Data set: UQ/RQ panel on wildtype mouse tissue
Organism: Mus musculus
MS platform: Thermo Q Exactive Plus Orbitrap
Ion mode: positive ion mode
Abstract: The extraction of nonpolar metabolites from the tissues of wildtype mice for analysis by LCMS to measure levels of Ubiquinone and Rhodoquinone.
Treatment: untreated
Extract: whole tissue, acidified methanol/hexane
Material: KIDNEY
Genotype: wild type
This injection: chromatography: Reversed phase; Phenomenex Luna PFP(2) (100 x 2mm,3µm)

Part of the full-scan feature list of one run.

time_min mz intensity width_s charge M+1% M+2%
0.03 890.559 1.9e4 1 - - -
0.03 797.581 2.1e4 2 - - -
0.04 788.620 6.5e4 1 - - -
0.04 866.468 2.1e4 2 - - -
0.05 913.565 1.8e4 7 - - -
0.05 876.554 2.4e4 1 - - -
0.06 797.596 2.1e4 1 - - -
0.06 772.516 4.1e4 4 - - -
0.06 747.586 3.9e4 4 - - -
0.06 814.675 3.1e4 17 - - -
0.06 882.486 2.2e4 9 - - -
0.07 926.515 1.9e4 5 - - -
0.07 890.580 1.9e4 1 - - -
0.08 718.540 2.0e4 1 - - -
0.08 854.582 2.0e4 3 - - -
0.09 866.462 2.4e4 2 - - -
0.09 883.519 2.4e4 4 - - -
0.09 890.564 2.0e4 3 - - -
0.10 850.475 2.0e4 6 - - -
0.10 773.520 2.0e4 1 - - -
0.11 795.588 4.1e4 1 - - -
0.11 745.563 2.6e4 17 - - -
0.11 859.516 2.3e4 2 - - -
0.11 816.698 1.9e4 5 - - -
0.12 788.620 6.3e4 2 - - -
0.12 747.565 3.2e4 2 - - -
0.13 866.475 1.9e4 2 - - -
0.13 890.591 1.8e4 1 - - -
0.13 930.610 1.9e4 1 - - -
0.13 885.541 1.7e4 4 - - -
0.14 772.516 4.1e4 3 - - -
0.15 738.525 2.1e4 9 - - -
0.15 788.642 6.9e4 2 - - -
0.16 718.535 2.5e4 6 1 32 -
0.16 913.584 1.9e4 2 - - -
0.16 885.556 1.8e4 1 - - -
0.16 859.525 2.5e4 5 - - -
0.16 816.698 2.0e4 3 - - -
0.16 788.620 6.7e4 5 - - -
0.16 858.493 2.0e4 1 - - -
0.17 850.484 1.7e4 4 - - -
0.17 883.522 2.3e4 14 - - -
0.18 858.501 2.9e4 1 - - -
0.18 890.564 1.8e4 5 - - -
0.18 747.584 4.0e4 7 - - -
0.18 930.589 1.8e4 2 - - -
0.21 773.533 1.7e4 5 - - -
0.21 930.610 1.9e4 2 - - -
0.21 885.539 1.9e4 3 - - -
0.22 866.466 1.8e4 4 - - -
0.23 788.642 6.9e4 4 - - -
0.23 718.532 2.2e4 1 - - -
0.23 880.581 1.7e4 2 - - -
0.24 885.551 2.1e4 4 - - -
0.24 890.590 2.0e4 1 - - -
0.24 840.556 3.1e4 19 - - -
0.24 880.600 2.0e4 1 - - -
0.24 760.219 2.0e4 18 - - -
0.25 859.530 2.1e4 2 - - -
0.26 747.567 3.6e4 1 - - -
0.26 885.550 2.0e4 1 - - -
0.26 797.592 1.9e4 1 - - -
0.26 882.486 2.1e4 5 - - -
0.26 739.541 1.8e4 2 - - -
0.26 859.523 2.6e4 11 - - -
0.27 858.499 2.7e4 15 - - -
0.27 883.512 2.0e4 2 - - -
0.27 781.567 3.1e4 5 - - -
0.28 931.527 2.0e4 4 - - -
0.29 706.532 2.6e4 14 - - -
0.29 816.700 2.1e4 5 - - -
0.30 840.547 2.1e4 1 - - -
0.30 860.514 1.8e4 1 - - -
0.30 900.570 1.8e4 2 - - -
0.31 885.539 1.9e4 1 - - -
0.32 876.547 2.6e4 17 - - -
0.33 866.456 1.7e4 2 - - -
0.34 931.523 1.9e4 9 - - -
0.34 892.500 1.8e4 4 - - -
0.35 815.710 5.4e4 3 - - -
0.36 860.522 2.0e4 7 - - -
0.36 738.542 4.3e4 12 - - -
0.37 850.486 1.8e4 7 - - -
0.37 814.665 2.9e4 1 - - -
0.38 797.583 1.8e4 3 - - -
0.38 885.551 1.9e4 7 - - -
0.40 926.516 2.2e4 20 - - -
0.40 880.578 2.0e4 9 - - -
0.40 892.494 2.0e4 5 - - -
0.40 860.521 1.8e4 3 - - -
0.40 883.513 1.9e4 2 - - -
0.41 885.541 2.0e4 5 - - -
0.41 680.488 2.0e4 1 - - -
0.43 930.591 1.8e4 6 - - -
0.43 883.515 1.9e4 2 - - -
0.43 760.470 2.9e4 4 - - -
0.43 760.956 2.6e4 4 - - -
0.43 804.989 1.9e4 4 - - -
0.44 672.912 3.5e4 4 - - -
0.44 650.896 3.2e4 4 - - -
